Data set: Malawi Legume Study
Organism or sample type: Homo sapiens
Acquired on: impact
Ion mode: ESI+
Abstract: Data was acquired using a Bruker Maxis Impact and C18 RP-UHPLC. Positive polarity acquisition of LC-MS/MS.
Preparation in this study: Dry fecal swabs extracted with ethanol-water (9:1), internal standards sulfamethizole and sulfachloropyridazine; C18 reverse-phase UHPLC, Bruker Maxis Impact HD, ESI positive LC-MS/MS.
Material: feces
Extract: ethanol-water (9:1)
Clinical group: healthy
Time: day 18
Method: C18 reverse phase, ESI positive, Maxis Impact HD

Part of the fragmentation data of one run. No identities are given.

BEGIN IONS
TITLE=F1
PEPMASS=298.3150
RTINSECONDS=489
80.9510 3
90.9788 3
115.9497 3
125.0217 4
133.1046 3
141.0900 3
145.0228 4
152.0490 3
172.0928 3
182.9011 3
184.8946 11
257.2467 4
271.1088 3
298.3163 100
END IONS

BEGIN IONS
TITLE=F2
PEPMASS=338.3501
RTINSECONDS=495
95.0854 11
100.0810 11
109.0621 15
109.0956 12
111.0816 12
112.0663 11
126.0761 16
158.0797 11
213.1503 14
226.1847 12
240.2414 18
259.1004 15
303.2610 11
338.3495 100
END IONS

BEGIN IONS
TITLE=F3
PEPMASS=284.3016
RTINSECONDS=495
84.0816 6
97.0993 9
101.0751 8
123.0851 9
144.1375 6
169.0375 5
188.1221 4
201.1153 5
242.2960 7
256.8622 5
284.3022 100
END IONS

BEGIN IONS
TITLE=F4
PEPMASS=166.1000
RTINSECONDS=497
81.0414 4
83.0604 4
121.0781 3
123.0804 4
124.0893 100
125.0766 4
148.0912 12
150.0731 4
166.1006 97
END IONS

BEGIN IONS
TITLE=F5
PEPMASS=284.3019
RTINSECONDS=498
95.0861 3
123.0820 3
140.0747 4
185.1047 4
216.9348 7
228.8939 3
233.9040 4
237.0814 3
243.8900 3
247.2509 7
262.9186 4
271.0287 3
279.9063 10
284.3013 100
END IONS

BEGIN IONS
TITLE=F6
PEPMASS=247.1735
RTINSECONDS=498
124.0909 100
125.0935 10
148.0150 9
148.0960 5
162.9123 7
189.1157 11
190.0950 6
205.0806 6
206.1405 7
207.1541 7
228.2426 4
247.1744 8
END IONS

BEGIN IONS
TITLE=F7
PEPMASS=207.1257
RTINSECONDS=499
77.0341 27
80.9504 22
96.0573 16
109.0777 22
124.0869 32
133.9233 28
146.1017 15
148.0906 50
148.1125 23
150.0673 38
165.1173 100
166.0817 18
166.1177 25
190.1089 56
END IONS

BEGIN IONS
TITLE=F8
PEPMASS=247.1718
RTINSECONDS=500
83.0463 8
107.0634 11
123.1158 5
124.0899 100
125.0898 24
147.0913 6
148.0920 9
149.0948 8
165.1200 5
166.1215 6
189.1195 5
204.1299 7
206.1412 9
247.1710 20
END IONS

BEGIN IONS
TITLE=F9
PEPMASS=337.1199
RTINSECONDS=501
79.0561 72
90.9784 72
120.0982 62
153.0544 60
169.0348 100
186.8960 65
195.0645 70
206.0549 82
208.9015 57
215.1377 80
253.1517 75
269.0210 60
320.2357 67
323.2416 62
END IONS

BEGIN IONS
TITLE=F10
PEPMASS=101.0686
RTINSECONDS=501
82.0637 55
98.0091 100
END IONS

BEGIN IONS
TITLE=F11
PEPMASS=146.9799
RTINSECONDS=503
87.0220 18
104.0471 11
107.0627 6
121.0797 6
123.9660 100
133.9652 8
136.1130 7
146.9809 13
END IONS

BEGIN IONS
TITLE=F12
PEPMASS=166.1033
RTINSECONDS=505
84.0449 5
109.0773 3
124.0900 76
125.0353 2
125.0896 4
148.0882 5
149.0946 3
166.1026 100
END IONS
